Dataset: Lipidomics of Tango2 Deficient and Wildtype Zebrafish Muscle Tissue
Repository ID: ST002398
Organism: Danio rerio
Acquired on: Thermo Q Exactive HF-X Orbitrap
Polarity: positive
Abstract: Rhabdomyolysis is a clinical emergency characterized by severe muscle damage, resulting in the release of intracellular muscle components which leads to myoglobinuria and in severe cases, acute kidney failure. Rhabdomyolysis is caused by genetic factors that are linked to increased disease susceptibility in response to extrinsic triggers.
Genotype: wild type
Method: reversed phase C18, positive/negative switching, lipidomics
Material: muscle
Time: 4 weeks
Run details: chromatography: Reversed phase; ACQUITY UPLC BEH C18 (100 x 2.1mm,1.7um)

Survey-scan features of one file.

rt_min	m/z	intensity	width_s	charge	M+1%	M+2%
14.08	766.692	4.4e7	7	1	42	-
14.08	813.698	3.4e7	12	-	-	-
14.08	637.519	1.8e7	11	1	51	-
14.08	941.701	1.5e7	13	1	75	-
14.08	493.425	1.3e7	8	-	-	-
14.08	740.677	1.2e7	5	-	-	-
14.08	1475.992	1.0e7	27	-	-	-
14.08	937.725	9.2e6	8	1	91	-
14.08	538.492	6.1e6	11	-	-	-
14.08	967.713	4.4e6	8	-	-	-
14.08	1497.979	4.0e6	8	-	-	-
14.10	521.457	6.4e7	8	1	39	-
14.10	982.787	6.1e7	9	1	73	39
14.10	593.457	4.3e7	7	1	40	-
14.10	613.519	3.6e7	9	1	44	17
14.10	1022.818	3.6e7	9	1	81	-
14.10	604.539	2.7e7	8	1	27	-
14.10	1721.458	6.2e6	24	1	124	-
14.10	976.796	4.9e6	8	-	-	-
14.10	1478.005	4.6e6	11	-	-	-
14.13	925.725	5.4e7	13	1	64	-
14.13	622.492	5.2e7	13	-	-	-
14.13	519.441	4.3e7	7	1	43	-
14.13	891.743	4.1e7	13	-	-	-
14.13	578.523	3.2e7	7	-	-	-
14.13	495.441	3.2e7	7	1	37	-
14.13	551.502	2.3e7	7	1	34	-
14.13	823.678	1.4e7	12	1	50	-
14.13	954.759	1.1e7	11	-	-	-
14.13	833.737	1.1e7	11	-	-	-
14.13	913.726	9.9e6	9	1	45	-
14.13	337.274	7.1e6	66	-	-	-
14.13	697.519	6.6e6	7	-	-	-
14.13	1008.805	6.1e6	5	-	-	-
14.13	685.625	3.5e6	7	-	-	-
14.15	958.787	4.7e7	11	1	65	-
14.15	819.791	3.4e7	9	1	46	-
14.15	563.551	2.0e7	7	-	-	-
14.15	1451.992	1.1e7	12	1	84	-
14.15	975.741	9.6e6	13	-	-	-
